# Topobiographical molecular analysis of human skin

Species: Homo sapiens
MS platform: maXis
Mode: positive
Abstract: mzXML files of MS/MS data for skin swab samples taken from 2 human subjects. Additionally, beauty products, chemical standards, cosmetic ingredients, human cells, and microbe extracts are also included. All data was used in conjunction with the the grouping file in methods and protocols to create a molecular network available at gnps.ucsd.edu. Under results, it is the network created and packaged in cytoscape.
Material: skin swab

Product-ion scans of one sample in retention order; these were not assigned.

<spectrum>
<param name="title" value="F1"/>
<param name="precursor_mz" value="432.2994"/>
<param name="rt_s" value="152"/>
<mz_array>114.105 130.066 133.085 177.113 181.052 213.125 221.137 227.000 239.137 251.128 265.172 283.177 303.126 320.101 371.220 390.937 415.254 416.248</mz_array>
<intensity_array>10 9 55 12 14 10 11 9 9 11 13 12 10 10 12 10 100 23</intensity_array>
</spectrum>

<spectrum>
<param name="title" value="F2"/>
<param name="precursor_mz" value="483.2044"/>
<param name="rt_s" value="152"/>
<mz_array>109.024 112.991 119.049 123.043 175.067 183.048 184.072 199.061 207.102 231.093 237.098 272.097 315.122 393.749 440.251 459.535 477.884 481.259</mz_array>
<intensity_array>29 26 30 31 31 29 30 44 27 42 27 29 43 27 31 30 30 100</intensity_array>
</spectrum>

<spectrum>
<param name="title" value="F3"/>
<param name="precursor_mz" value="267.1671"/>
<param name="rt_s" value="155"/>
<mz_array>119.090 156.104 157.085 175.112 179.097 180.003 185.117 205.088 207.036 207.097 213.116 219.101 235.093 249.113 249.146 265.036 265.102 265.144</mz_array>
<intensity_array>21 21 27 20 20 20 43 33 22 48 21 20 35 100 28 34 30 69</intensity_array>
</spectrum>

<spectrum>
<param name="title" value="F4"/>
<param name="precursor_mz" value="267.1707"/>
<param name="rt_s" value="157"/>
<mz_array>109.103 112.972 161.067 163.048 169.936 173.102 177.146 201.083 204.078 207.101 231.119 237.112 247.026 249.113 249.150 250.113 265.099 265.138</mz_array>
<intensity_array>27 27 26 27 30 28 27 26 35 47 39 37 68 100 34 43 53 81</intensity_array>
</spectrum>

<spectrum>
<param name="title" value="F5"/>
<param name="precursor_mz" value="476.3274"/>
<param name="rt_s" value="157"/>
<mz_array>122.035 133.032 133.084 175.067 177.112 181.049 200.075 215.097 221.141 225.084 265.171 310.100 314.076 315.165 388.127 415.250 459.279 460.276</mz_array>
<intensity_array>10 10 10 9 23 13 10 12 16 9 13 10 9 10 10 13 100 33</intensity_array>
</spectrum>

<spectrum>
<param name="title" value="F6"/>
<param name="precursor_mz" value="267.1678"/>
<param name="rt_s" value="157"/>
<mz_array>96.088 131.045 140.062 141.080 154.079 187.069 207.100 219.104 222.152 231.104 247.087 247.140 248.134 249.110 250.118 258.078 265.102 265.142</mz_array>
<intensity_array>20 37 20 22 20 21 45 23 21 34 21 25 23 100 25 21 31 58</intensity_array>
</spectrum>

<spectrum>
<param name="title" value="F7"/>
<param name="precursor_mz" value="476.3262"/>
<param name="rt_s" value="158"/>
<mz_array>132.078 133.087 177.113 220.130 221.137 265.162 279.141 290.102 309.189 324.141 354.098 371.230 415.253 416.272 421.229 459.279 460.283 461.283</mz_array>
<intensity_array>7 51 29 5 10 10 7 6 8 6 6 12 18 8 5 100 19 7</intensity_array>
</spectrum>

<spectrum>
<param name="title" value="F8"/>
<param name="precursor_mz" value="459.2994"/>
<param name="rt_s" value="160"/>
<mz_array>120.082 131.068 133.087 135.051 177.112 203.070 221.136 233.086 265.168 279.150 292.202 333.126 350.713 369.103 371.226 372.249 392.054 415.255</mz_array>
<intensity_array>9 8 100 10 65 10 28 11 24 9 10 10 9 9 16 9 10 14</intensity_array>
</spectrum>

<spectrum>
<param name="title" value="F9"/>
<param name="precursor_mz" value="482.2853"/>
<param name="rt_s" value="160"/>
<mz_array>115.082 118.945 121.031 153.051 159.122 181.048 190.062 238.108 249.081 256.974 267.156 300.036 343.099 345.102 357.052 396.143 400.158 423.264</mz_array>
<intensity_array>24 30 26 35 26 100 43 33 27 28 25 30 27 26 31 27 27 37</intensity_array>
</spectrum>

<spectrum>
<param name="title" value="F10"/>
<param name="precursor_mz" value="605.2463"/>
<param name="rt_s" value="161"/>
<mz_array>152.047 177.054 200.106 249.111 250.114 251.114 261.112 265.137 267.160 301.129 323.161 337.105 365.136 366.139 421.127 439.175 503.305 591.359</mz_array>
<intensity_array>25 21 21 27 33 30 35 34 33 22 22 54 81 31 22 22 31 100</intensity_array>
</spectrum>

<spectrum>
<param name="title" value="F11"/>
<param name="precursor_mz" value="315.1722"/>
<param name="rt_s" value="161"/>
<mz_array>105.033 115.052 133.068 143.090 149.060 150.063 152.060 159.077 163.028 181.046 211.075 225.092 237.094 241.081 268.205 279.137 280.144 299.155</mz_array>
<intensity_array>19 9 8 6 100 18 7 8 6 9 9 10 10 12 7 48 21 8</intensity_array>
</spectrum>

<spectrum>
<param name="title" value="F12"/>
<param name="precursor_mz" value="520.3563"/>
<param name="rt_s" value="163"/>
<mz_array>133.087 134.092 177.113 203.073 219.100 223.149 260.977 295.193 348.144 397.242 432.133 441.269 459.280 503.304 504.308 505.298 507.488 507.743</mz_array>
<intensity_array>11 11 13 10 27 10 10 10 11 14 10 12 15 100 27 21 10 10</intensity_array>
</spectrum>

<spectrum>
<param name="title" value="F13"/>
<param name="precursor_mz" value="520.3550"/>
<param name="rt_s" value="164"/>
<mz_array>133.085 175.094 177.111 219.103 221.137 257.028 265.162 309.189 353.211 372.226 400.655 415.251 459.272 460.276 498.494 503.307 504.309 505.311</mz_array>
<intensity_array>37 8 21 20 12 6 9 7 7 9 6 9 9 7 6 100 32 7</intensity_array>
</spectrum>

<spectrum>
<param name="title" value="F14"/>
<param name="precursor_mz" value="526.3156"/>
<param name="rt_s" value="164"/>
<mz_array>107.085 120.077 148.065 163.071 189.093 224.145 263.123 267.157 281.142 283.150 301.043 327.104 327.160 369.160 380.666 468.214 517.607 524.277</mz_array>
<intensity_array>46 46 50 72 44 46 48 48 72 100 44 44 78 46 52 48 57 46</intensity_array>
</spectrum>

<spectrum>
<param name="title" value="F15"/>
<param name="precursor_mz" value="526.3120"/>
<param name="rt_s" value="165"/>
<mz_array>137.058 150.070 154.064 160.127 181.051 220.109 267.152 299.052 327.157 328.159 337.103 341.231 361.178 411.166 428.108 462.194 490.214 524.291</mz_array>
<intensity_array>75 42 43 49 74 43 75 53 100 43 64 43 45 42 43 42 43 51</intensity_array>
</spectrum>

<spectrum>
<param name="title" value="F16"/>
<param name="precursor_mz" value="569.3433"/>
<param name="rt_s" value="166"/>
<mz_array>116.055 161.102 184.085 189.085 219.105 236.125 255.097 346.103 365.135 366.126 366.156 431.183 470.718 496.131 497.168 567.178 567.356 567.636</mz_array>
<intensity_array>66 69 69 71 63 66 63 63 100 69 69 63 94 83 66 94 94 66</intensity_array>
</spectrum>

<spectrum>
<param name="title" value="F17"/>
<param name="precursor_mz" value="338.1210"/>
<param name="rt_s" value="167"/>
<mz_array>142.041 159.019 163.081 171.118 181.052 184.080 201.044 211.063 214.116 249.118 257.235 259.101 259.134 269.068 271.035 285.175 311.667 313.203</mz_array>
<intensity_array>100 94 84 77 71 77 90 71 84 77 77 97 71 77 74 74 71 77</intensity_array>
</spectrum>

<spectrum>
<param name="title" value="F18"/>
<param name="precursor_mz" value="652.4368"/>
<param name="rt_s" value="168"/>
<mz_array>131.042 133.083 178.130 249.159 309.171 337.106 338.108 375.136 391.173 409.217 410.119 487.156 522.181 635.387 636.376 649.340 650.330 650.589</mz_array>
<intensity_array>8 14 12 8 14 100 22 9 11 9 10 11 11 19 10 9 10 10</intensity_array>
</spectrum>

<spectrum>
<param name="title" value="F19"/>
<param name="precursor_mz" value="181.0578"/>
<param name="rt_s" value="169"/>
<mz_array>94.056 97.068 97.970 107.071 108.021 111.042 119.051 123.008 125.060 126.043 138.035 141.958 153.053 154.075 160.079 163.041 163.131 164.133</mz_array>
<intensity_array>13 13 25 40 17 16 13 14 20 14 17 16 42 14 16 14 100 25</intensity_array>
</spectrum>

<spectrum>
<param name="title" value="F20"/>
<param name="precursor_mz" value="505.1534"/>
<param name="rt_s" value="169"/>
<mz_array>97.065 109.100 133.028 133.101 161.072 178.172 181.051 209.154 211.171 212.171 261.105 284.981 285.115 294.166 324.069 352.099 423.166 502.117</mz_array>
<intensity_array>33 57 33 39 42 36 100 90 67 45 51 35 39 38 35 35 42 35</intensity_array>
</spectrum>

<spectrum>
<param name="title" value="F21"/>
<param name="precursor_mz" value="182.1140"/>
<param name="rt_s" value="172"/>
<mz_array>107.070 131.036 145.013 145.124 154.074 159.971 163.028 163.133 164.135 165.133 180.071</mz_array>
<intensity_array>11 3 2 4 6 2 2 100 9 3 3</intensity_array>
</spectrum>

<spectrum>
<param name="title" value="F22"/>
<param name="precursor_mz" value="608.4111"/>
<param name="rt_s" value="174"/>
<mz_array>117.094 133.086 177.112 221.139 266.170 267.156 268.160 309.184 365.141 366.145 397.241 398.262 547.334 591.357 592.358 593.364 605.227 606.673</mz_array>
<intensity_array>12 23 21 18 8 83 20 10 10 8 8 10 8 100 37 13 14 10</intensity_array>
</spectrum>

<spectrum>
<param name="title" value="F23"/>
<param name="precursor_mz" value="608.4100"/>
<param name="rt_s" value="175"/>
<mz_array>133.086 175.107 177.117 197.077 221.142 265.168 267.156 268.164 309.185 365.137 366.138 397.239 441.253 543.807 547.334 591.357 592.360 594.373</mz_array>
<intensity_array>14 6 6 8 7 6 100 19 6 25 6 7 6 8 8 50 31 7</intensity_array>
</spectrum>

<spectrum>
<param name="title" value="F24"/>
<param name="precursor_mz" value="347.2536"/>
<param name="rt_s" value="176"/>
<mz_array>94.044 103.055 124.080 137.059 163.078 185.115 186.118 191.081 235.066 258.104 265.188 267.122 281.110 291.723 295.132 297.108 319.106 344.168</mz_array>
<intensity_array>3 3 3 16 13 100 13 3 4 3 3 3 3 3 3 3 4 3</intensity_array>
</spectrum>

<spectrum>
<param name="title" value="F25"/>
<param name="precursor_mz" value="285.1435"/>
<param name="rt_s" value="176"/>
<mz_array>121.097 125.060 125.096 128.033 131.865 135.044 137.050 138.930 153.130 163.114 167.110 212.965 243.229 247.132 251.129 269.134 277.121 283.148</mz_array>
<intensity_array>81 46 85 60 48 48 54 48 48 50 54 52 50 52 79 56 48 100</intensity_array>
</spectrum>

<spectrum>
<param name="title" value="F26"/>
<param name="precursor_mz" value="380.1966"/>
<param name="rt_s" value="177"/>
<mz_array>95.052 141.119 148.053 149.060 150.065 151.044 153.103 178.996 198.106 219.105 234.061 238.099 248.140 249.141 253.069 256.070 259.104 329.211</mz_array>
<intensity_array>8 8 13 8 11 8 7 7 8 7 8 7 100 18 7 10 7 7</intensity_array>
</spectrum>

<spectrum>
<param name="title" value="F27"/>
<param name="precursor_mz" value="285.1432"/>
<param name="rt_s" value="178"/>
<mz_array>109.100 117.090 121.068 121.102 151.056 167.105 179.145 185.114 187.173 199.083 201.041 201.186 209.123 212.087 247.129 251.131 265.114 269.132</mz_array>
<intensity_array>79 56 56 62 62 73 56 100 75 56 56 83 90 67 69 81 58 98</intensity_array>
</spectrum>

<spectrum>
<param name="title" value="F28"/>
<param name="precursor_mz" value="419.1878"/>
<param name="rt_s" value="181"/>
<mz_array>115.054 117.070 145.065 155.061 156.057 167.070 173.060 190.062 205.086 206.090 217.086 235.096 247.094 265.108 330.109 351.122 383.149 401.158</mz_array>
<intensity_array>13 21 16 17 15 54 33 12 100 16 56 48 25 31 26 13 25 21</intensity_array>
</spectrum>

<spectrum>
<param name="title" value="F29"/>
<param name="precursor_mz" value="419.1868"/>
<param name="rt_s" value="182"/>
<mz_array>115.052 117.068 145.066 167.071 173.060 205.086 206.089 217.086 218.087 219.100 235.096 247.094 265.107 330.108 331.112 351.122 383.149 401.158</mz_array>
<intensity_array>8 12 10 21 18 100 16 40 13 9 45 10 34 25 12 11 25 19</intensity_array>
</spectrum>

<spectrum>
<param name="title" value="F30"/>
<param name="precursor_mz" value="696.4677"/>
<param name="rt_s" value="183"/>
<mz_array>140.149 177.112 240.141 245.068 323.122 353.202 367.153 381.190 415.166 421.278 495.299 509.207 511.221 512.206 518.104 563.220 679.413 680.407</mz_array>
<intensity_array>44 36 42 42 38 91 42 55 44 39 38 38 55 39 38 39 100 58</intensity_array>
</spectrum>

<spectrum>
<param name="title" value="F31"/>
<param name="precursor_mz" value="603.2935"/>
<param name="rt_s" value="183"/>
<mz_array>189.041 191.039 209.048 210.048 227.058 245.070 263.080 264.081 307.148 337.103 365.137 413.156 415.165 416.167 417.172 419.159 433.175 458.214</mz_array>
<intensity_array>3 3 15 3 34 27 15 4 3 3 7 3 100 20 4 4 4 3</intensity_array>
</spectrum>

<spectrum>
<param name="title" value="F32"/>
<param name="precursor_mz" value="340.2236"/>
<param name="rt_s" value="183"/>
<mz_array>102.065 105.033 124.081 133.087 146.095 155.102 163.075 164.106 177.113 181.050 221.138 226.048 245.130 265.167 321.159 321.200 338.108 338.198</mz_array>
<intensity_array>9 37 9 32 9 20 100 10 17 14 18 9 9 10 9 14 57 12</intensity_array>
</spectrum>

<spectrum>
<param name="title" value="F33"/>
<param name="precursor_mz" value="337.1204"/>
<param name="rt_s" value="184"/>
<mz_array>111.074 123.047 125.098 149.064 151.041 155.065 181.162 243.151 258.071 259.101 264.134 271.104 272.139 280.098 291.040 291.101 335.145 335.185</mz_array>
<intensity_array>52 46 54 50 48 54 44 42 44 42 46 46 56 44 46 44 100 83</intensity_array>
</spectrum>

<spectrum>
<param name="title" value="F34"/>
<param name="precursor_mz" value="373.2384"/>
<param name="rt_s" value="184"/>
<mz_array>95.087 109.102 120.088 121.099 133.090 133.093 135.117 144.075 145.052 146.095 149.061 151.113 175.148 179.071 193.158 211.169 212.172 219.067</mz_array>
<intensity_array>7 10 7 6 7 8 29 6 6 6 5 6 15 6 41 100 17 6</intensity_array>
</spectrum>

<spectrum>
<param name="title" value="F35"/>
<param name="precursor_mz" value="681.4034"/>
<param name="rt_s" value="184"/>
<mz_array>129.104 143.117 199.053 299.166 303.204 337.104 338.107 339.115 353.214 365.136 365.186 366.138 367.140 368.202 381.182 390.234 586.727 670.903</mz_array>
<intensity_array>6 19 6 6 6 63 20 9 7 100 8 35 9 6 7 10 7 6</intensity_array>
</spectrum>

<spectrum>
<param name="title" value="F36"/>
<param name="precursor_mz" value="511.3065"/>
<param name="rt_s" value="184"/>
<mz_array>95.994 129.102 130.088 143.117 171.040 171.109 186.124 266.140 272.943 299.203 301.156 337.137 349.169 390.222 416.671 445.229 499.956 506.783</mz_array>
<intensity_array>54 74 82 96 56 80 98 62 52 68 96 54 72 56 60 62 62 100</intensity_array>
</spectrum>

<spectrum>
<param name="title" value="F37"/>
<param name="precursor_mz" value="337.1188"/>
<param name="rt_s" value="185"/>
<mz_array>124.051 127.038 189.110 192.104 211.060 217.088 221.072 223.155 232.142 239.030 259.085 277.134 287.122 292.127 295.070 317.198 319.206 335.187</mz_array>
<intensity_array>70 79 70 67 73 79 79 70 73 70 67 73 67 70 70 73 67 100</intensity_array>
</spectrum>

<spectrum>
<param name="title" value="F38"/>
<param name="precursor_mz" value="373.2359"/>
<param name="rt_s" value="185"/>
<mz_array>105.069 107.084 109.101 119.085 123.077 124.080 133.085 135.116 137.094 155.103 168.110 175.148 177.110 193.158 209.151 211.170 212.172 305.173</mz_array>
<intensity_array>6 7 19 7 7 5 14 16 6 8 5 23 7 25 9 100 15 5</intensity_array>
</spectrum>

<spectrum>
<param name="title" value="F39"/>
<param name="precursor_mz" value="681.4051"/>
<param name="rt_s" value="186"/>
<mz_array>129.103 133.110 187.111 337.105 338.107 365.135 365.195 366.140 367.133 390.232 401.253 459.232 475.782 480.565 549.839 591.756 662.346 675.648</mz_array>
<intensity_array>6 5 4 45 10 100 7 44 6 5 5 6 5 5 7 5 5 5</intensity_array>
</spectrum>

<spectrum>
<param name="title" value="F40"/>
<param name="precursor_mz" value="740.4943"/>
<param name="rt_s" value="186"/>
<mz_array>137.104 177.112 197.133 221.141 237.133 251.137 297.116 299.138 309.194 353.211 389.904 501.203 522.931 549.345 626.395 723.435 724.437 725.443</mz_array>
<intensity_array>10 16 10 11 11 10 11 10 20 12 10 13 12 11 12 100 36 13</intensity_array>
</spectrum>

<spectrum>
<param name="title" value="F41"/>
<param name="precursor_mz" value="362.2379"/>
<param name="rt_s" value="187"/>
<mz_array>105.034 106.035 119.047 131.081 133.086 146.093 163.075 164.077 164.104 177.111 180.080 199.125 221.137 243.148 248.140 325.194 326.229 327.234</mz_array>
<intensity_array>30 9 7 9 19 7 100 31 10 27 7 20 17 7 9 9 11 8</intensity_array>
</spectrum>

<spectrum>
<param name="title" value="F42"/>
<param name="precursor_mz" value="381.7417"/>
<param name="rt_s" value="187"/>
<mz_array>133.086 177.111 188.107 221.136 232.138 254.134 265.161 362.224 362.727 363.227 363.718 364.211 370.735 371.240 371.737 373.212 373.717 379.748</mz_array>
<intensity_array>25 34 11 17 12 11 10 17 25 26 10 12 26 15 19 100 35 11</intensity_array>
</spectrum>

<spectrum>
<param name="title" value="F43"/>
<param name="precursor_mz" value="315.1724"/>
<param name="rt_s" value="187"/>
<mz_array>95.088 97.066 105.033 105.071 107.048 108.054 109.032 133.065 134.068 135.081 149.060 151.036 177.091 181.047 185.082 191.108 228.068 269.075</mz_array>
<intensity_array>6 6 20 8 66 14 5 31 5 6 100 8 12 5 5 15 5 5</intensity_array>
</spectrum>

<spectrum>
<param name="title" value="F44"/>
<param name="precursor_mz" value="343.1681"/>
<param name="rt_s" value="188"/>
<mz_array>95.055 105.033 107.056 121.047 124.153 137.062 163.076 164.077 181.051 182.050 198.005 209.122 239.122 252.063 267.150 311.091 315.127 325.089</mz_array>
<intensity_array>6 46 6 5 5 14 100 17 13 5 6 6 5 7 5 6 6 8</intensity_array>
</spectrum>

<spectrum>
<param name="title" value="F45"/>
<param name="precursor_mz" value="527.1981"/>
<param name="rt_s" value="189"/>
<mz_array>125.058 127.038 140.048 143.116 153.056 154.062 169.049 181.050 182.054 185.081 199.060 283.146 325.089 326.094 343.102 344.103 362.210 365.138</mz_array>
<intensity_array>4 3 3 3 13 3 3 100 16 28 11 4 9 4 25 6 4 11</intensity_array>
</spectrum>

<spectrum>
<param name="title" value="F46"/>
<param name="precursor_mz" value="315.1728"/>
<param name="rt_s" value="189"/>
<mz_array>105.033 105.069 107.049 108.052 133.064 134.068 149.060 150.061 156.102 171.107 180.112 183.099 199.078 202.113 211.118 240.165 271.071 295.200</mz_array>
<intensity_array>42 12 59 20 40 14 100 19 7 7 8 8 11 8 8 9 8 10</intensity_array>
</spectrum>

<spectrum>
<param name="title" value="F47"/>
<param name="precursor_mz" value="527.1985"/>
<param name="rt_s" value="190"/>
<mz_array>110.036 125.057 138.032 140.047 153.053 154.062 181.050 182.055 184.076 185.082 185.109 199.061 233.080 275.095 325.092 326.088 343.101 421.670</mz_array>
<intensity_array>6 7 8 13 15 8 100 20 6 37 7 18 5 8 17 7 22 6</intensity_array>
</spectrum>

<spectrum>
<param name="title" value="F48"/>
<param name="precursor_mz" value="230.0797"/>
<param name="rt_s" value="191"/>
<mz_array>100.991 105.033 106.037 133.053 149.060 150.064 151.068 160.989 163.027 164.027 171.110 179.002 200.092 207.054 211.096 211.131 211.152 212.101</mz_array>
<intensity_array>5 47 5 4 100 29 3 8 4 4 3 4 3 3 89 7 3 16</intensity_array>
</spectrum>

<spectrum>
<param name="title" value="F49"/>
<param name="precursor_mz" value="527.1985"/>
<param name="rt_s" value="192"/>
<mz_array>110.038 125.057 153.055 155.066 181.050 182.052 184.070 185.081 199.059 233.084 275.087 276.093 283.084 298.073 325.092 343.104 344.105 365.129</mz_array>
<intensity_array>8 9 7 5 100 10 4 24 35 4 4 4 7 4 6 25 8 5</intensity_array>
</spectrum>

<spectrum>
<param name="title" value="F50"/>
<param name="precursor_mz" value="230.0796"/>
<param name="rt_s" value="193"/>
<mz_array>102.059 105.033 106.037 116.999 123.050 145.018 149.060 150.063 151.069 160.990 177.054 188.078 197.014 207.054 208.093 211.096 212.100 215.022</mz_array>
<intensity_array>3 44 8 3 3 4 100 14 3 6 3 3 8 3 3 39 10 5</intensity_array>
</spectrum>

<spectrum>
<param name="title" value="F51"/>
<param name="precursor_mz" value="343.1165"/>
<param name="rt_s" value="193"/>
<mz_array>105.033 108.025 110.035 131.049 137.060 140.049 151.110 163.075 164.078 167.072 167.113 181.048 191.108 199.060 209.158 238.058 287.153 325.099</mz_array>
<intensity_array>48 7 7 10 13 7 7 100 17 7 7 24 7 7 8 8 7 8</intensity_array>
</spectrum>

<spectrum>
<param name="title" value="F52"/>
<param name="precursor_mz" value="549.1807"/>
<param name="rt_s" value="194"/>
<mz_array>105.072 160.996 181.055 205.075 211.182 230.012 233.079 234.082 325.201 337.105 337.198 338.108 339.112 342.109 345.111 347.147 478.854 546.808</mz_array>
<intensity_array>6 5 6 6 5 5 13 4 5 100 8 41 6 6 8 5 5 5</intensity_array>
</spectrum>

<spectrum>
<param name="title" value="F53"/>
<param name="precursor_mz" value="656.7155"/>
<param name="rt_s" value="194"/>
<mz_array>107.048 129.100 181.050 182.054 187.105 199.066 233.079 285.198 288.148 337.104 337.203 343.104 344.106 344.199 397.898 457.900 557.718 651.335</mz_array>
<intensity_array>19 32 100 29 26 26 32 29 19 24 29 38 27 25 20 20 20 21</intensity_array>
</spectrum>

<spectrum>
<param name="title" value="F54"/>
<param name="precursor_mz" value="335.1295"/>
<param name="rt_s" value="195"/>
<mz_array>105.034 106.038 122.986 143.107 149.059 150.063 220.098 229.078 230.070 230.833 259.120 285.058 295.054 309.103 316.127 319.189 332.332 333.168</mz_array>
<intensity_array>38 17 13 14 30 32 13 13 100 13 14 14 15 13 13 16 14 25</intensity_array>
</spectrum>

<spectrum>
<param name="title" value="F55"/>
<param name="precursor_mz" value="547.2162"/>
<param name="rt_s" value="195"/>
<mz_array>167.069 171.063 185.079 209.167 225.111 233.080 246.127 256.070 303.120 337.105 337.198 338.107 339.109 365.139 374.178 403.071 458.721 473.154</mz_array>
<intensity_array>4 6 4 5 7 24 5 5 6 100 5 26 7 5 5 5 5 5</intensity_array>
</spectrum>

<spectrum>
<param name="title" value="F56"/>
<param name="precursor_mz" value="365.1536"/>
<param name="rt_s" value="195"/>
<mz_array>96.039 126.110 144.060 146.025 151.041 153.022 155.107 165.088 195.099 233.119 243.098 261.131 307.157 309.173 327.241 349.230 363.117 363.172</mz_array>
<intensity_array>50 38 38 38 36 41 44 36 70 38 88 41 48 47 39 47 41 100</intensity_array>
</spectrum>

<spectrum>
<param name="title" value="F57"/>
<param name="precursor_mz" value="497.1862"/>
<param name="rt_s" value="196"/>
<mz_array>93.037 123.043 125.059 151.039 153.054 154.061 169.050 185.080 186.091 229.073 233.076 289.136 295.082 297.150 313.090 314.089 337.110 351.089</mz_array>
<intensity_array>7 15 12 100 12 10 23 35 7 9 9 10 22 10 41 11 8 7</intensity_array>
</spectrum>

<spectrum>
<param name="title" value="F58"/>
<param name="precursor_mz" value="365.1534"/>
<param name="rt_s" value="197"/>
<mz_array>109.067 123.081 151.046 153.039 164.079 165.093 195.110 201.097 222.114 242.113 251.127 292.164 309.165 321.080 345.132 349.194 363.180 363.266</mz_array>
<intensity_array>49 40 44 46 44 42 47 51 39 42 47 49 100 40 46 42 72 44</intensity_array>
</spectrum>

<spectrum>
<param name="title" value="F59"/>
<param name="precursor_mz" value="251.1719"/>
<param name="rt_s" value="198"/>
<mz_array>107.050 107.087 119.084 128.062 131.040 135.083 148.080 153.096 160.051 173.094 191.102 193.081 215.093 216.136 229.078 240.097 249.145 249.200</mz_array>
<intensity_array>29 28 32 29 30 43 29 37 55 37 51 33 29 30 32 29 100 33</intensity_array>
</spectrum>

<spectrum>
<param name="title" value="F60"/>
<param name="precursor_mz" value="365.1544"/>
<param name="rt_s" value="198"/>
<mz_array>109.063 125.025 127.114 167.070 176.071 195.098 243.095 251.125 271.097 273.121 292.194 303.178 307.153 309.165 311.189 329.164 348.664 363.211</mz_array>
<intensity_array>33 33 44 47 36 38 41 100 41 50 33 35 33 67 45 39 38 53</intensity_array>
</spectrum>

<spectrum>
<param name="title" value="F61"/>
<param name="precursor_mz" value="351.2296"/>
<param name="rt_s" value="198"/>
<mz_array>109.945 131.083 133.067 149.139 151.075 152.052 165.009 191.006 197.018 225.111 229.102 264.159 277.081 293.132 294.930 306.925 333.205 349.196</mz_array>
<intensity_array>27 21 24 24 22 25 22 31 22 23 23 28 23 58 25 23 24 100</intensity_array>
</spectrum>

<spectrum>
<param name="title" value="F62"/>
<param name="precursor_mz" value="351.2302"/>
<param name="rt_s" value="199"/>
<mz_array>139.031 149.095 154.993 155.082 183.032 191.067 201.128 209.124 227.102 235.095 244.138 245.142 293.135 294.135 313.107 323.182 349.163 349.201</mz_array>
<intensity_array>36 41 40 34 36 40 38 45 40 100 40 50 41 66 41 41 50 91</intensity_array>
</spectrum>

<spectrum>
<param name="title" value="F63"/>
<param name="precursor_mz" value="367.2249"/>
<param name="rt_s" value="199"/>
<mz_array>104.056 136.049 149.097 154.951 195.098 223.087 231.141 234.124 251.126 265.930 271.104 293.137 301.087 309.166 323.128 363.353 365.136 365.193</mz_array>
<intensity_array>2 3 2 2 4 3 2 3 6 2 3 3 3 3 3 2 100 14</intensity_array>
</spectrum>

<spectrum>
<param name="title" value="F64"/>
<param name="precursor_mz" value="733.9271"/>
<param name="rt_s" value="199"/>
<mz_array>110.071 247.154 261.147 301.094 329.121 343.121 395.198 407.210 481.738 551.294 553.261 579.282 580.290 596.316 597.370 604.989 618.811 731.164</mz_array>
<intensity_array>88 79 67 83 69 71 98 86 79 71 81 81 100 93 69 79 98 69</intensity_array>
</spectrum>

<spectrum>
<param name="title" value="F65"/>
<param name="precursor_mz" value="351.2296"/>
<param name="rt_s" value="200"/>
<mz_array>97.031 144.062 173.097 175.096 191.091 197.007 213.107 235.093 250.976 279.034 289.130 293.174 295.185 305.165 307.139 323.185 333.224 349.163</mz_array>
<intensity_array>35 37 39 40 53 37 37 65 35 35 50 56 55 37 100 39 42 61</intensity_array>
</spectrum>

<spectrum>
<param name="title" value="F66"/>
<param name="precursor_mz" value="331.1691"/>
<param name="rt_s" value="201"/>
<mz_array>105.033 106.034 119.053 141.054 143.099 149.060 150.061 151.074 163.073 167.143 210.060 223.076 255.105 277.180 287.128 296.201 307.139 313.140</mz_array>
<intensity_array>30 8 6 6 6 100 10 8 7 8 9 8 12 8 12 9 7 8</intensity_array>
</spectrum>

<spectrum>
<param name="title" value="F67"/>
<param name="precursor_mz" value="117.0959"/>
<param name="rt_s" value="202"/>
<mz_array>89.059 99.083 108.032 115.055</mz_array>
<intensity_array>100 26 31 26</intensity_array>
</spectrum>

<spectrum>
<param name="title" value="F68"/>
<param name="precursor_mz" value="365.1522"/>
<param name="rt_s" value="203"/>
<mz_array>116.061 133.103 143.107 157.020 161.057 173.131 197.915 199.033 221.084 230.028 243.102 261.092 264.189 284.088 309.176 326.109 331.184 341.661</mz_array>
<intensity_array>41 38 45 34 38 34 36 36 38 42 100 39 36 36 39 36 50 45</intensity_array>
</spectrum>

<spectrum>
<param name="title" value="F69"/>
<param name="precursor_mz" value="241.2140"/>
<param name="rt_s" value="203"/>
<mz_array>123.119 125.103 155.040 161.140 163.075 191.060 193.081 201.125 207.135 217.070 217.105 218.073 219.077 223.130 225.188 232.094 239.123 239.202</mz_array>
<intensity_array>80 36 38 32 45 50 36 36 46 32 34 37 39 100 37 57 55 36</intensity_array>
</spectrum>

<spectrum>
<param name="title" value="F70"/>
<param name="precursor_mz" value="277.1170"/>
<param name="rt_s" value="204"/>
<mz_array>116.070 121.066 139.113 144.973 149.056 173.095 173.113 183.097 188.078 196.065 203.110 207.070 211.095 214.075 232.176 249.065 250.111 275.162</mz_array>
<intensity_array>85 93 85 85 82 93 85 82 100 82 74 78 74 78 82 78 85 85</intensity_array>
</spectrum>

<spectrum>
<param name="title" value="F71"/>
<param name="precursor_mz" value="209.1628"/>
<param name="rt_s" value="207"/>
<mz_array>94.042 99.048 105.033 107.086 109.061 111.080 121.099 123.080 133.099 135.078 149.059 150.133 151.111 153.092 164.143 165.127 166.128 173.131</mz_array>
<intensity_array>7 7 16 7 6 6 8 8 14 6 42 6 8 14 11 100 22 6</intensity_array>
</spectrum>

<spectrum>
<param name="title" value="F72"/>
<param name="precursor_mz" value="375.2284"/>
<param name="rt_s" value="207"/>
<mz_array>95.085 105.038 111.082 135.082 138.067 149.058 150.099 167.069 181.052 203.067 242.176 243.178 250.101 277.104 321.152 330.287 350.092 373.129</mz_array>
<intensity_array>8 8 8 10 11 13 10 8 9 11 100 21 9 8 8 10 8 11</intensity_array>
</spectrum>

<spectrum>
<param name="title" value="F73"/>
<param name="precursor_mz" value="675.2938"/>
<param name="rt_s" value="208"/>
<mz_array>117.070 121.103 125.055 126.061 137.059 151.040 152.042 169.095 211.124 219.122 240.138 295.077 295.127 313.090 337.102 339.218 343.146 365.134</mz_array>
<intensity_array>13 10 10 10 10 100 16 10 10 10 10 11 12 53 42 10 16 49</intensity_array>
</spectrum>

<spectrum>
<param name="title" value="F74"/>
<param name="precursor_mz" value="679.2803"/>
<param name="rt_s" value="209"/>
<mz_array>113.061 265.143 307.085 313.097 335.179 337.105 338.110 348.104 365.137 365.195 366.140 367.152 379.887 465.266 472.133 523.240 622.326 640.415</mz_array>
<intensity_array>7 9 10 7 10 50 17 7 100 11 22 10 7 7 7 8 8 8</intensity_array>
</spectrum>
